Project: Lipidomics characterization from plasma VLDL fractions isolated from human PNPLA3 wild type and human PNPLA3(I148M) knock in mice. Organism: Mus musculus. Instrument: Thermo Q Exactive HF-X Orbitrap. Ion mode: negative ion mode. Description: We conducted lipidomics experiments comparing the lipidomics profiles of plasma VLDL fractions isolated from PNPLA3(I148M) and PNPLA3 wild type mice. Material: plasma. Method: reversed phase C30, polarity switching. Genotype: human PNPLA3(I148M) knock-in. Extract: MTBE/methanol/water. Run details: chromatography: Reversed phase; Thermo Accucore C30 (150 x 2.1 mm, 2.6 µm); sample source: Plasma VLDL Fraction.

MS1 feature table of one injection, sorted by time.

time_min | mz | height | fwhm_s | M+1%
23.39 | 300.977 | 8.4e4 | 7 | -
23.41 | 510.883 | 1.1e5 | 21 | -
23.41 | 249.219 | 9.6e4 | 6 | -
23.41 | 525.471 | 9.2e4 | 32 | -
23.41 | 245.989 | 9.2e4 | 13 | -
23.42 | 371.902 | 1.0e5 | 33 | -
23.44 | 514.922 | 1.1e5 | 53 | -
23.44 | 570.890 | 1.1e5 | 25 | -
23.44 | 556.872 | 9.5e4 | 13 | -
23.44 | 586.837 | 8.3e4 | 3 | -
23.45 | 585.535 | 1.2e5 | 51 | -
23.45 | 367.907 | 1.1e5 | 6 | -
23.45 | 202.918 | 6.8e4 | 7 | -
23.47 | 454.436 | 1.1e5 | 25 | -
23.47 | 485.162 | 8.9e4 | 12 | -
23.47 | 567.537 | 8.1e4 | 4 | -
23.48 | 229.916 | 1.0e5 | 20 | -
23.48 | 593.589 | 9.8e4 | 16 | -
23.48 | 892.879 | 8.5e4 | 5 | -
23.48 | 286.116 | 7.6e4 | 10 | -
23.48 | 548.883 | 7.5e4 | 9 | -
23.48 | 733.745 | 6.2e4 | 10 | -
23.50 | 835.812 | 1.6e5 | 35 | -
23.50 | 250.964 | 1.3e5 | 28 | -
23.50 | 864.847 | 1.1e5 | 34 | -
23.50 | 201.113 | 9.1e4 | 37 | -
23.50 | 200.919 | 8.0e4 | 20 | -
23.50 | 534.867 | 7.5e4 | 6 | -
23.51 | 333.938 | 9.7e4 | 8 | -
23.51 | 467.949 | 9.3e4 | 26 | -
23.51 | 458.392 | 8.0e4 | 19 | -
23.52 | 579.573 | 1.1e5 | 24 | -
23.52 | 544.968 | 9.6e4 | 24 | -
23.52 | 213.099 | 9.2e4 | 8 | -
23.54 | 508.894 | 1.1e5 | 19 | -
23.54 | 456.898 | 1.1e5 | 22 | -
23.54 | 204.970 | 6.9e4 | 6 | -
23.55 | 472.936 | 1.4e5 | 21 | -
23.55 | 315.142 | 9.2e4 | 7 | -
23.55 | 297.153 | 8.8e4 | 12 | -
23.55 | 247.795 | 7.1e4 | 18 | -
23.57 | 651.631 | 7.1e4 | 4 | -
23.58 | 224.981 | 1.9e5 | 53 | -
23.58 | 471.405 | 1.8e5 | 53 | -
23.58 | 301.527 | 1.1e5 | 15 | -
23.58 | 394.976 | 7.8e4 | 8 | -
23.58 | 215.165 | 6.7e4 | 10 | -
23.60 | 542.855 | 1.1e5 | 13 | -
23.60 | 852.964 | 9.7e4 | 10 | -
23.60 | 225.897 | 8.6e4 | 30 | -
23.60 | 435.895 | 6.6e4 | 4 | -
23.61 | 482.467 | 1.4e5 | 75 | -
23.61 | 384.084 | 1.0e5 | 26 | -
23.61 | 262.124 | 9.6e4 | 14 | -
23.61 | 494.971 | 8.1e4 | 6 | -
23.61 | 566.894 | 7.7e4 | 5 | -
23.63 | 507.208 | 1.9e5 | 16 | -
23.63 | 793.630 | 1.3e5 | 53 | -
23.63 | 314.109 | 9.6e4 | 15 | -
23.63 | 365.135 | 7.8e4 | 8 | -
23.64 | 329.159 | 1.2e5 | 73 | -
23.64 | 440.420 | 1.0e5 | 37 | -
23.64 | 208.073 | 7.1e4 | 9 | -
23.67 | 838.949 | 9.0e4 | 12 | -
23.67 | 681.640 | 8.5e4 | 5 | -
23.70 | 919.907 | 1.1e5 | 31 | -
23.71 | 294.953 | 8.5e4 | 10 | -
23.73 | 486.952 | 1.1e5 | 10 | -
23.73 | 485.162 | 1.0e5 | 10 | -
23.73 | 315.104 | 9.8e4 | 15 | -
23.73 | 375.164 | 8.0e4 | 11 | -
23.74 | 808.786 | 1.3e5 | 21 | -
23.74 | 492.856 | 9.3e4 | 10 | -
23.74 | 621.620 | 7.5e4 | 18 | -
23.76 | 544.967 | 1.6e5 | 4 | -
23.76 | 891.875 | 1.3e5 | 26 | -
23.76 | 358.087 | 1.1e5 | 31 | -
23.76 | 426.951 | 9.5e4 | 35 | -
23.76 | 490.859 | 9.3e4 | 39 | -
23.76 | 371.169 | 7.7e4 | 7 | -
23.77 | 594.964 | 1.3e5 | 17 | -
23.77 | 598.549 | 9.2e4 | 9 | -
23.77 | 401.926 | 8.2e4 | 8 | -
23.77 | 393.130 | 7.0e4 | 10 | -
23.79 | 514.455 | 1.7e5 | 110 | -
23.79 | 506.873 | 1.0e5 | 22 | -
23.79 | 213.099 | 9.3e4 | 3 | -
23.79 | 651.631 | 8.6e4 | 8 | -
23.80 | 250.161 | 1.0e5 | 51 | -
23.80 | 286.116 | 9.9e4 | 17 | -
23.80 | 227.093 | 8.3e4 | 10 | -
23.80 | 584.907 | 5.9e4 | 6 | -
23.82 | 852.965 | 1.3e5 | 24 | -
23.82 | 572.888 | 1.1e5 | 14 | -
23.82 | 249.023 | 1.0e5 | 9 | -
23.82 | 375.164 | 9.9e4 | 10 | -
23.82 | 719.588 | 9.4e4 | 23 | -
23.82 | 303.132 | 8.9e4 | 7 | -
23.82 | 727.601 | 8.3e4 | 6 | -
23.83 | 253.089 | 1.2e5 | 15 | -
23.83 | 362.876 | 1.2e5 | 68 | -
23.83 | 341.109 | 9.0e4 | 8 | -
23.83 | 361.149 | 6.5e4 | 4 | -
23.85 | 276.104 | 1.2e5 | 4 | -
23.85 | 241.095 | 1.1e5 | 12 | -
23.85 | 681.641 | 9.7e4 | 7 | -
23.85 | 300.976 | 9.4e4 | 19 | -
23.86 | 243.060 | 1.1e5 | 49 | -
23.86 | 522.911 | 1.1e5 | 56 | -
23.86 | 244.107 | 1.1e5 | 17 | -
23.86 | 344.091 | 8.9e4 | 4 | -
23.86 | 497.440 | 8.0e4 | 13 | -
23.86 | 228.994 | 5.8e4 | 6 | -
23.87 | 385.939 | 1.1e5 | 24 | -
23.87 | 315.143 | 8.5e4 | 6 | -
23.89 | 593.589 | 1.1e5 | 15 | -
23.89 | 613.566 | 8.6e4 | 8 | -
23.89 | 710.651 | 7.9e4 | 10 | -
23.89 | 403.159 | 6.5e4 | 9 | -
23.90 | 427.157 | 8.1e4 | 10 | -
23.90 | 399.150 | 7.0e4 | 7 | -
23.92 | 466.945 | 1.0e5 | 26 | -
23.92 | 384.949 | 9.8e4 | 17 | -
23.92 | 485.163 | 6.7e4 | 6 | -
23.92 | 457.167 | 6.5e4 | 4 | -
23.93 | 229.938 | 7.7e4 | 7 | -
23.93 | 378.919 | 7.6e4 | 12 | -
23.95 | 239.129 | 6.6e4 | 5 | -
23.96 | 315.142 | 9.6e4 | 13 | -
23.96 | 585.536 | 9.4e4 | 17 | -
23.96 | 262.990 | 8.0e4 | 10 | -
23.98 | 403.093 | 1.9e5 | 81 | -
23.98 | 439.889 | 1.4e5 | 16 | -
23.98 | 200.919 | 9.5e4 | 14 | -
23.98 | 294.954 | 9.4e4 | 15 | -
23.98 | 213.099 | 8.3e4 | 7 | -
23.99 | 579.573 | 1.0e5 | 5 | -
23.99 | 300.132 | 7.1e4 | 9 | -
23.99 | 504.878 | 6.2e4 | 6 | -
24.01 | 400.109 | 9.6e4 | 6 | -
24.01 | 399.960 | 7.4e4 | 6 | -
24.02 | 556.871 | 9.7e4 | 38 | -
24.02 | 229.916 | 8.7e4 | 21 | -
24.02 | 623.600 | 8.7e4 | 7 | -
24.04 | 765.734 | 8.3e4 | 8 | -
24.04 | 595.569 | 8.1e4 | 9 | -
24.04 | 429.357 | 7.7e4 | 18 | -
24.05 | 262.075 | 1.8e5 | 29 | -
24.05 | 525.471 | 1.2e5 | 5 | -
24.05 | 836.815 | 1.1e5 | 25 | -
24.05 | 315.104 | 9.5e4 | 4 | -
24.05 | 344.091 | 9.3e4 | 18 | -
24.05 | 267.011 | 8.3e4 | 7 | -
24.06 | 237.088 | 1.0e5 | 25 | -
24.06 | 467.948 | 1.0e5 | 20 | -
24.06 | 626.581 | 8.0e4 | 9 | -
24.06 | 456.898 | 7.9e4 | 25 | -
24.06 | 462.323 | 7.0e4 | 7 | -
24.08 | 341.108 | 9.9e4 | 11 | -
24.08 | 244.107 | 9.6e4 | 16 | -
24.08 | 333.938 | 7.9e4 | 5 | -
24.08 | 265.148 | 7.7e4 | 10 | -
24.09 | 250.964 | 1.1e5 | 17 | -
24.09 | 378.919 | 1.1e5 | 11 | -
24.09 | 496.483 | 1.1e5 | 5 | -
24.09 | 606.849 | 1.1e5 | 10 | -
24.09 | 247.094 | 1.1e5 | 31 | -
24.09 | 249.150 | 1.1e5 | 12 | -
24.09 | 221.154 | 8.6e4 | 17 | -
24.09 | 229.938 | 6.6e4 | 11 | -
24.11 | 593.589 | 1.2e5 | 66 | -
24.11 | 276.104 | 1.1e5 | 27 | -
24.11 | 300.976 | 1.0e5 | 10 | -
24.11 | 231.049 | 9.5e4 | 4 | -
24.11 | 724.874 | 7.8e4 | 5 | -
24.11 | 677.682 | 6.1e4 | 16 | -
24.12 | 225.897 | 1.1e5 | 34 | -
24.12 | 264.935 | 1.0e5 | 32 | -
24.12 | 219.098 | 7.8e4 | 12 | -
24.14 | 248.945 | 1.7e5 | 9 | -
24.14 | 471.146 | 1.1e5 | 9 | -
24.14 | 331.113 | 1.1e5 | 10 | -
24.14 | 594.964 | 1.1e5 | 15 | -
24.14 | 736.587 | 1.0e5 | 17 | -
24.14 | 384.084 | 1.0e5 | 9 | -
24.15 | 793.630 | 1.2e5 | 26 | -
24.15 | 346.873 | 1.2e5 | 10 | -
24.15 | 262.124 | 1.2e5 | 15 | -
24.15 | 375.164 | 1.2e5 | 18 | -
24.15 | 362.876 | 1.1e5 | 12 | -
24.15 | 292.090 | 9.9e4 | 28 | -
24.17 | 762.603 | 1.4e5 | 11 | -
24.17 | 439.890 | 1.1e5 | 6 | -
24.17 | 466.945 | 9.7e4 | 5 | -
24.17 | 727.601 | 8.2e4 | 11 | -
24.17 | 208.049 | 7.8e4 | 10 | -
24.17 | 435.894 | 7.8e4 | 8 | -
24.18 | 325.185 | 1.9e5 | 34 | -
24.18 | 919.906 | 1.2e5 | 12 | -
24.18 | 314.109 | 1.1e5 | 47 | -
